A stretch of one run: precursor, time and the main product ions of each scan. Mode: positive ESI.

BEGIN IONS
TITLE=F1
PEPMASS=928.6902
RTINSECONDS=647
115.078 161
222.983 136
265.977 151
268.151 150
307.206 115
311.075 163
323.128 125
334.161 166
371.097 98
430.914 66
471.266 83
475.300 91
500.910 100
520.983 125
561.349 87
562.021 64
687.546 119
694.363 81
714.984 125
761.242 112
870.658 89
871.616 98
885.084 97
887.103 87
892.017 76
925.315 172
926.678 72
928.683 999
END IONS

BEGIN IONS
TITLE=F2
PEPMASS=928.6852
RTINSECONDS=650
158.963 126
167.992 92
216.913 126
218.928 100
264.984 123
266.961 132
363.946 88
364.136 118
402.183 165
451.157 88
515.009 93
611.014 99
722.986 83
723.331 80
729.678 107
747.484 88
747.893 81
749.249 133
845.125 107
863.044 151
868.090 71
868.681 95
881.046 97
890.087 111
925.305 92
926.658 329
927.044 113
928.683 999
END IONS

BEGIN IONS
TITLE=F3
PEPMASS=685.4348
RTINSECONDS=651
173.026 72
174.914 153
205.041 78
226.250 90
239.100 82
242.094 106
282.046 89
286.044 104
289.050 80
299.172 186
304.104 82
345.190 95
355.007 106
355.067 174
359.031 147
360.181 72
425.008 107
546.966 84
552.340 126
578.009 75
616.508 66
620.869 123
643.007 97
682.744 101
683.409 123
683.454 141
683.530 90
685.432 999
END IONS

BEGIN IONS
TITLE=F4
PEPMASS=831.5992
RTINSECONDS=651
115.968 431
149.040 390
184.975 271
210.070 238
225.041 238
226.948 282
227.042 342
235.057 301
248.063 275
249.071 661
266.084 316
267.061 305
267.082 423
287.009 230
301.209 249
347.153 260
355.067 513
357.068 264
373.072 227
404.162 379
527.219 234
546.920 245
551.014 293
640.065 435
719.484 230
773.651 312
787.002 316
831.593 999
END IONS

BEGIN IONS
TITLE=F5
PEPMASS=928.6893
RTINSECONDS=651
197.133 78
200.977 147
259.168 99
333.165 78
347.133 64
360.141 84
362.163 108
379.962 80
380.173 72
390.976 69
430.898 83
439.022 67
459.263 61
554.953 82
557.023 51
594.995 48
722.962 67
757.522 77
786.980 81
869.992 49
910.385 61
923.698 77
924.104 98
924.722 74
926.341 99
926.382 83
926.655 111
928.680 999
END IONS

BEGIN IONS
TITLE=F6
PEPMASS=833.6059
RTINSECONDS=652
115.977 128
223.096 204
224.095 112
226.945 113
239.098 220
240.095 110
249.069 112
267.058 215
267.086 346
268.086 122
285.098 461
322.031 105
322.135 93
325.313 110
333.020 99
400.995 118
429.100 161
530.164 100
548.326 131
549.366 108
610.916 95
722.522 95
751.006 108
751.298 108
760.504 124
831.013 109
831.601 300
833.613 999
END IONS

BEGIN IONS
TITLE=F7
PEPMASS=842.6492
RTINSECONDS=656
120.065 159
226.954 173
301.168 178
313.237 234
333.200 141
352.963 159
404.237 133
425.013 173
444.997 151
469.984 213
507.259 284
564.859 146
573.310 183
579.320 191
602.850 178
618.426 202
626.990 186
728.503 223
730.519 308
731.530 205
732.533 242
733.482 144
754.934 141
798.998 138
839.106 136
839.706 151
840.264 183
840.636 999
END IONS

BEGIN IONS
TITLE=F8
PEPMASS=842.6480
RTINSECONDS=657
161.026 178
197.080 371
197.979 427
216.930 171
297.965 390
362.978 212
371.157 264
376.256 253
378.934 227
488.963 163
508.989 256
525.023 178
548.005 212
563.051 375
563.099 219
581.090 256
675.006 171
705.488 334
708.522 193
721.020 223
727.008 371
733.463 297
747.407 197
752.007 171
776.514 241
785.607 249
839.248 312
840.639 999
END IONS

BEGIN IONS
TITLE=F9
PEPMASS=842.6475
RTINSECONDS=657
158.964 47
158.998 47
203.020 54
251.084 60
255.036 39
283.933 50
287.153 29
298.866 34
345.237 40
371.175 44
376.208 43
405.291 40
417.280 30
439.118 30
477.328 46
481.377 36
507.276 28
655.016 40
694.967 49
731.477 32
785.598 34
792.653 36
800.078 31
838.365 30
839.284 41
840.550 32
840.630 98
842.651 999
END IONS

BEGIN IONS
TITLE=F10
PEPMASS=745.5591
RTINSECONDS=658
190.901 31
195.003 102
199.044 43
209.074 36
297.060 65
391.249 27
409.173 47
425.886 35
475.243 28
492.327 36
503.327 38
521.245 59
521.307 84
521.447 33
546.282 30
564.963 33
578.498 29
605.065 30
611.366 28
633.435 259
634.442 144
671.905 28
678.405 52
719.406 41
742.493 53
743.454 28
743.511 29
745.554 999
END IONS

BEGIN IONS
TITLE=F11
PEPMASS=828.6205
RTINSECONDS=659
136.115 255
147.070 191
194.135 218
216.921 152
239.092 162
296.230 130
318.250 141
378.274 293
391.279 999
392.274 248
402.946 164
427.113 155
430.988 132
454.329 143
469.276 162
498.341 175
515.509 239
575.419 298
576.436 134
600.958 150
715.500 202
716.520 159
742.604 148
745.532 127
746.579 146
759.588 223
764.482 148
801.125 148
END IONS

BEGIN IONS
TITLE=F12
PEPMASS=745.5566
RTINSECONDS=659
115.963 31
156.138 20
194.998 150
242.066 19
246.983 22
252.146 22
253.871 21
258.069 24
408.988 30
409.188 39
424.075 25
436.183 25
479.212 20
521.307 88
521.401 27
522.303 43
546.004 29
551.511 45
592.023 20
608.934 29
633.433 184
634.442 78
634.863 20
635.444 44
658.179 22
684.977 23
705.015 23
745.555 999
END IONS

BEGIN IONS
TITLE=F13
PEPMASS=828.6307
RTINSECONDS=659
133.028 121
176.066 134
179.104 98
191.135 86
200.100 107
222.163 92
229.088 104
239.095 90
254.159 99
255.049 87
265.068 95
310.920 94
377.937 88
379.278 95
389.004 112
391.284 577
392.287 248
393.283 95
575.434 179
592.840 92
667.943 102
738.805 100
746.552 94
746.584 90
761.613 100
825.552 106
826.346 92
828.634 999
END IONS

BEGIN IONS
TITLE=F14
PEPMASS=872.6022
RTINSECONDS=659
115.963 124
170.090 139
209.102 73
213.107 140
256.082 109
257.081 91
294.933 82
305.288 82
332.960 152
333.368 85
351.200 158
370.206 98
375.217 113
429.263 147
445.841 83
480.283 147
500.986 134
503.957 113
512.024 103
577.180 88
620.516 119
625.210 127
671.575 73
704.023 85
743.466 140
805.165 95
823.240 201
872.612 999
END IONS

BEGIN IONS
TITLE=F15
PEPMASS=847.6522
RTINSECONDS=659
153.124 419
161.017 448
190.901 303
226.933 359
230.123 299
243.077 337
263.107 273
278.137 243
322.129 256
459.382 239
644.994 299
705.464 278
716.964 299
730.402 290
730.539 312
731.533 256
734.513 683
734.560 397
736.555 278
787.607 393
801.412 350
822.224 282
825.040 235
843.654 973
844.639 999
845.051 265
845.615 466
845.665 273
END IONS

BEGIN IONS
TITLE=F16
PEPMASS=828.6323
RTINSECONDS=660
117.953 117
178.989 102
207.129 106
222.173 145
234.031 83
238.069 80
259.142 138
291.152 89
293.992 93
343.891 85
350.194 108
378.284 141
391.184 87
391.276 759
391.336 123
392.238 77
392.284 273
401.958 132
433.127 80
464.303 108
517.704 95
563.429 83
575.429 181
576.455 75
594.040 77
716.511 154
717.508 111
828.641 999
END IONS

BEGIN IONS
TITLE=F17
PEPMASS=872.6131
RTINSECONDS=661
226.954 380
369.223 70
381.051 119
431.342 171
445.037 150
484.125 153
487.318 132
496.974 114
575.502 114
583.399 163
599.008 233
610.481 127
611.455 140
630.940 67
697.548 251
734.987 160
738.523 96
789.976 124
813.059 127
824.697 145
829.008 124
833.015 135
860.546 88
861.007 148
869.085 93
869.385 127
870.586 98
872.606 999
END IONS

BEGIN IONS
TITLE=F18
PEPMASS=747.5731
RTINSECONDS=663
162.994 35
195.003 50
196.003 24
392.150 27
399.775 28
463.233 23
476.322 22
487.215 28
521.305 46
523.321 28
531.177 22
593.272 24
633.429 166
633.490 23
634.415 29
635.452 229
636.453 109
636.534 33
642.245 21
671.374 21
681.288 56
699.417 21
707.025 33
744.508 34
745.400 27
745.469 20
745.556 536
747.576 999
END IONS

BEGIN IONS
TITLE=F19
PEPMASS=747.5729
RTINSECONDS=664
158.962 16
194.994 20
241.071 24
285.231 15
303.028 10
330.985 15
409.184 11
411.196 12
505.312 24
521.303 21
523.317 20
524.322 14
586.430 10
598.853 15
628.193 10
633.438 61
634.434 10
635.445 194
636.439 70
636.602 11
637.496 10
641.274 10
681.269 11
743.635 10
745.470 20
745.557 127
745.698 19
747.571 999
END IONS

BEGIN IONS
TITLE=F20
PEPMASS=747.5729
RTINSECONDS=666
176.994 28
195.003 72
196.010 19
226.964 27
282.971 20
297.012 22
297.057 23
317.774 19
329.846 22
367.301 26
396.932 28
411.195 26
439.178 21
505.326 21
521.339 20
522.299 20
523.330 24
525.338 20
543.184 27
633.431 24
633.471 28
634.430 30
635.456 155
636.473 71
637.374 20
745.359 27
745.565 178
747.578 999
END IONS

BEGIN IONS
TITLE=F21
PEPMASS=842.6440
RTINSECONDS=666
279.082 117
288.158 78
318.243 78
335.146 60
360.260 121
365.017 140
365.127 121
405.285 63
450.973 117
491.080 84
511.144 154
604.964 85
672.438 91
684.992 70
723.591 102
728.510 71
729.514 100
730.519 102
763.122 88
780.934 81
782.006 68
783.010 100
798.983 92
802.991 89
822.564 92
826.050 105
840.629 486
842.646 999
END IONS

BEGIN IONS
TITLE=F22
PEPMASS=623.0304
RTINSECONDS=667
106.047 105
125.991 150
131.033 109
182.973 96
247.935 107
289.952 88
292.912 94
331.007 115
332.938 131
351.963 152
393.972 434
413.978 127
433.986 87
455.986 105
456.978 103
457.982 203
475.996 264
477.988 328
478.980 87
540.006 890
540.118 90
540.207 99
541.025 149
558.021 235
559.034 126
602.038 94
619.375 93
623.036 999
END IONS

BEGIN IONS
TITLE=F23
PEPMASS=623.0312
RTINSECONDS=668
212.915 113
228.973 77
273.104 86
289.943 125
329.963 94
332.943 79
333.946 149
351.959 93
352.959 147
360.309 83
372.949 76
386.989 106
393.967 439
401.125 78
414.952 78
415.974 170
455.985 108
457.987 92
475.984 378
477.987 415
518.013 75
520.049 71
539.946 78
540.004 618
541.005 71
558.017 238
584.010 75
623.030 999
END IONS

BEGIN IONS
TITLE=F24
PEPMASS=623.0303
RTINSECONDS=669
112.983 86
158.963 78
178.976 75
190.977 84
210.000 71
249.983 73
250.912 79
268.987 124
270.997 100
279.975 87
280.059 69
287.936 84
292.920 116
353.944 110
393.973 246
395.256 97
413.964 227
455.993 114
457.985 80
475.991 153
477.987 101
540.003 786
540.956 85
541.003 236
558.011 327
600.381 83
620.365 80
623.026 999
END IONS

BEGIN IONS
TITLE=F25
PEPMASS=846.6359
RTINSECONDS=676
125.083 141
158.963 159
197.977 135
221.085 193
279.082 104
297.103 84
300.012 93
300.066 94
444.040 107
446.953 81
515.329 112
525.982 91
569.428 91
577.022 110
578.397 120
618.830 109
619.220 93
675.511 123
688.564 88
725.066 110
731.064 84
734.108 89
734.540 76
776.519 101
843.565 102
844.063 245
844.573 136
846.644 999
END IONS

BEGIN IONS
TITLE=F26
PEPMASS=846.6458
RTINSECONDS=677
226.960 74
265.252 115
279.084 58
295.900 81
354.911 65
355.038 110
364.119 87
369.189 63
402.918 78
445.110 64
452.996 75
478.867 56
511.161 107
533.159 62
542.502 49
604.456 52
632.446 59
641.031 58
646.266 67
701.017 89
734.534 52
744.979 46
764.981 47
781.010 51
782.908 75
844.553 65
844.659 57
846.651 999
END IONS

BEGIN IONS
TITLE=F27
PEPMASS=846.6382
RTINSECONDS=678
136.071 96
212.995 71
214.151 138
226.949 71
235.091 86
239.091 73
298.983 72
322.201 99
333.211 91
360.034 96
376.935 79
393.124 72
404.979 73
423.116 80
567.288 78
571.049 98
592.971 129
604.445 71
710.933 86
734.514 87
734.556 105
734.658 100
740.498 113
804.959 76
806.018 80
843.072 117
844.555 72
846.642 999
END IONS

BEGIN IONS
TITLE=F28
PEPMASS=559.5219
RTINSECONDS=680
158.960 160
172.983 127
175.951 56
177.061 73
205.105 52
300.157 165
339.023 206
367.783 117
368.977 85
393.244 98
419.020 123
423.118 209
433.786 156
443.350 169
445.002 110
457.267 52
488.944 92
489.293 92
500.408 111
515.408 123
519.071 113
559.516 999
END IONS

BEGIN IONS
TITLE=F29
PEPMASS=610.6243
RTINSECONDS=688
109.101 80
128.898 69
158.953 143
213.011 85
222.115 98
226.949 85
281.291 184
282.282 649
282.337 81
283.277 247
299.307 204
309.298 68
310.310 999
311.310 115
326.106 68
327.311 85
328.342 148
342.077 118
406.099 71
444.931 73
448.989 78
473.298 61
480.152 60
565.568 208
571.000 89
571.027 94
608.447 103
608.723 130
END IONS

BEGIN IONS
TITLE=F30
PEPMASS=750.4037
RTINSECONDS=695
115.957 72
120.011 124
187.919 40
277.159 55
359.228 54
443.759 41
464.089 86
493.247 40
508.985 72
545.157 50
547.984 46
574.392 89
680.978 45
681.269 98
684.083 64
687.037 60
694.356 46
696.353 46
705.484 57
709.083 72
709.379 999
710.380 494
710.622 68
711.377 376
711.437 42
712.370 133
726.522 62
748.701 62
END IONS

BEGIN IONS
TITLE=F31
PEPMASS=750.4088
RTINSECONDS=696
138.995 27
173.143 21
206.131 28
218.921 25
269.092 21
295.101 23
300.034 26
337.933 30
361.004 21
480.184 27
562.972 29
580.979 25
653.318 33
696.346 23
708.812 20
709.375 999
710.212 22
710.383 419
711.379 509
711.479 21
712.321 21
712.378 144
747.467 33
END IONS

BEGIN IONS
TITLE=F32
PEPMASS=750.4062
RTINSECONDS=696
195.002 26
709.281 24
709.377 999
709.474 21
710.378 476
710.457 20
711.374 411
712.376 174
END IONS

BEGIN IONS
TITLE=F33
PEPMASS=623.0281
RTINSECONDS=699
167.986 72
186.978 87
202.976 71
206.964 69
247.935 69
250.902 72
268.951 69
272.937 98
288.979 97
292.001 112
311.964 84
385.234 66
393.974 177
395.979 67
399.313 111
408.955 67
413.989 97
415.978 129
455.988 202
457.963 87
475.990 152
477.988 217
478.994 109
540.005 601
541.015 70
558.020 425
620.356 92
623.032 999
END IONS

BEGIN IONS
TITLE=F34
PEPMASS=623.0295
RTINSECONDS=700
113.943 118
132.986 113
188.083 87
204.968 89
213.016 87
267.932 123
291.929 81
319.056 145
332.010 143
351.251 90
353.961 101
393.977 168
405.158 92
413.979 89
414.966 95
415.978 219
417.055 87
424.193 81
427.266 146
455.974 129
476.014 90
477.991 201
478.945 92
530.390 86
540.004 921
558.006 385
602.030 117
623.034 999
END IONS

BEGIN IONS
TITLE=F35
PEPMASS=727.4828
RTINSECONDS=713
215.018 69
219.058 89
237.049 81
315.222 87
389.120 57
427.017 106
504.980 84
511.162 89
512.156 134
530.949 127
577.057 61
641.411 111
646.924 57
658.999 51
660.232 91
661.018 51
683.037 62
684.058 65
685.431 219
686.420 88
687.453 103
688.052 95
720.891 73
724.820 76
725.173 420
725.505 207
725.838 104
727.483 999
END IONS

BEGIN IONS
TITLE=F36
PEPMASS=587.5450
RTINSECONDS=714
117.958 221
127.065 168
158.954 122
163.001 125
219.075 50
226.956 135
261.106 124
301.199 91
317.020 99
371.981 104
383.013 145
386.994 111
543.409 124
546.972 94
568.013 101
568.547 83
587.543 999
END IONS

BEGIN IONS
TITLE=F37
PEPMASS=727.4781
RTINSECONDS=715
110.059 124
219.173 98
232.986 92
386.979 119
428.971 103
439.205 117
471.529 94
477.016 144
484.980 114
526.167 119
590.546 92
657.511 105
661.468 114
680.614 96
685.442 176
685.487 98
686.440 119
687.413 101
706.506 100
723.560 107
725.038 94
725.168 540
725.316 92
725.401 119
725.452 178
725.497 121
725.820 96
727.473 999
END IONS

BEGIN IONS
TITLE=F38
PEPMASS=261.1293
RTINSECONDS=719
112.050 230
149.099 164
162.094 84
184.103 232
186.055 160
202.864 114
203.129 104
217.093 51
261.128 999
END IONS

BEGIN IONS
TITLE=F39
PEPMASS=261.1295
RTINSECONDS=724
135.090 178
177.062 86
210.886 121
233.148 130
261.128 999
END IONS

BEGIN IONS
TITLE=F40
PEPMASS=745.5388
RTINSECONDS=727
109.098 108
158.964 81
180.024 83
192.103 90
195.007 196
195.045 83
196.003 78
226.945 96
239.060 77
246.992 63
295.203 76
329.022 99
347.026 63
352.948 104
354.926 122
354.974 65
356.213 83
360.952 69
388.977 67
431.229 64
505.350 67
573.494 65
634.966 63
656.375 62
661.956 80
676.196 67
703.009 65
745.541 999
END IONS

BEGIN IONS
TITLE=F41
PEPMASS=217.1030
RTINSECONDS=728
107.044 83
118.963 110
133.077 59
135.092 68
136.098 81
144.064 100
148.065 76
151.107 76
171.100 106
174.102 74
175.118 44
186.118 51
188.112 29
217.103 999
END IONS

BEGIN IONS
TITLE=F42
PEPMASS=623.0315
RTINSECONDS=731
125.989 55
245.931 55
272.905 72
290.922 77
292.987 64
311.942 72
331.949 144
336.949 55
351.957 108
353.960 93
373.962 102
393.968 118
413.976 102
415.967 249
455.987 230
475.993 95
476.992 56
477.229 56
477.989 350
478.983 146
494.005 65
523.470 59
540.010 969
540.996 69
542.007 71
558.009 223
560.011 60
623.031 999
END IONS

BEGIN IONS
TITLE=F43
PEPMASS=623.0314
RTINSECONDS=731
125.991 110
167.939 45
202.909 52
204.973 81
210.915 44
247.935 62
269.940 43
272.929 44
290.069 46
311.949 64
331.949 101
336.953 43
349.969 54
373.970 74
393.965 161
413.972 113
416.969 51
455.995 134
456.989 71
475.991 149
477.986 364
478.994 130
540.010 979
540.103 67
541.011 84
558.015 274
560.017 46
623.037 999
END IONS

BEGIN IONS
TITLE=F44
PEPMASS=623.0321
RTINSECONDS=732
125.990 54
167.999 94
289.940 81
290.922 72
292.914 47
309.954 44
311.939 43
329.960 55
331.948 68
333.947 55
351.963 46
393.968 196
411.985 46
413.977 161
414.960 53
415.970 126
416.974 43
455.985 227
456.987 45
475.992 144
477.984 364
478.993 54
540.002 952
540.071 59
541.004 112
558.015 275
559.011 43
623.031 999
END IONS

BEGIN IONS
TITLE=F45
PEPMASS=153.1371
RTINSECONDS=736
96.074 80
106.061 55
108.959 26
110.067 34
111.080 43
123.091 40
125.106 147
136.086 38
151.024 21
153.136 999
END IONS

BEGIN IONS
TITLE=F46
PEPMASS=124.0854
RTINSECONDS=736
108.056 126
109.061 89
121.086 89
122.094 88
124.084 999
END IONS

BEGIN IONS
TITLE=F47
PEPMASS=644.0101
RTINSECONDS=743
240.830 226
328.955 202
354.805 79
367.789 137
376.743 127
385.822 99
394.805 121
442.961 103
468.797 141
481.326 169
513.812 123
520.673 57
530.757 105
538.972 149
565.941 166
587.150 153
622.043 111
640.211 87
644.017 999
END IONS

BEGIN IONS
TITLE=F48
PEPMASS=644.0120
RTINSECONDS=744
113.964 988
124.999 955
159.961 999
176.899 450
186.984 615
204.870 878
230.874 560
272.848 933
298.860 757
323.003 812
323.798 648
337.821 593
352.819 944
352.865 911
369.818 724
386.661 450
425.822 417
432.876 648
434.929 527
439.936 318
462.754 702
490.656 702
495.578 538
515.197 571
518.184 823
597.442 384
602.019 724
END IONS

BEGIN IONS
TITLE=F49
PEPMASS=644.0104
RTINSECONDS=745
119.951 88
176.903 140
194.908 109
201.876 83
220.927 132
233.897 117
246.866 95
262.835 72
262.993 67
284.877 99
298.867 83
329.181 64
334.779 83
340.839 77
370.898 72
387.769 134
389.175 64
421.732 90
437.162 85
453.809 70
459.707 71
468.744 99
475.980 147
494.875 107
517.339 86
585.710 74
601.899 88
644.013 999
END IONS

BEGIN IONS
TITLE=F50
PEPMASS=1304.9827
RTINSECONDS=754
246.861 80
277.907 42
391.832 42
448.738 50
464.862 49
516.828 42
602.023 61
643.964 53
683.953 132
698.799 42
701.763 48
701.960 999
702.965 88
703.962 410
705.978 70
711.955 291
712.036 60
712.948 95
713.946 136
726.997 40
729.934 40
795.032 40
849.923 51
851.926 46
867.872 47
1027.955 45
1038.078 44
1287.151 46
END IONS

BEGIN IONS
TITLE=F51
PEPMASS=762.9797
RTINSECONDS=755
264.915 64
413.985 82
415.974 82
430.994 52
436.776 65
475.994 62
478.016 60
539.998 72
580.654 59
582.016 91
602.026 275
603.024 52
637.968 61
672.135 59
675.972 92
677.969 960
678.971 259
679.970 55
693.977 74
694.007 78
695.975 286
705.980 81
718.984 61
719.993 52
721.963 999
722.968 156
739.989 245
740.976 90
END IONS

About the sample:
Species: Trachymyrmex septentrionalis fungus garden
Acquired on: maXis
Method: C18 UHPLC, maXis Q-TOF ESI
Material: fungus garden
Extract: DCM:MeOH 2:1
Project: 20180213 NSF FGA metadata MassIVE
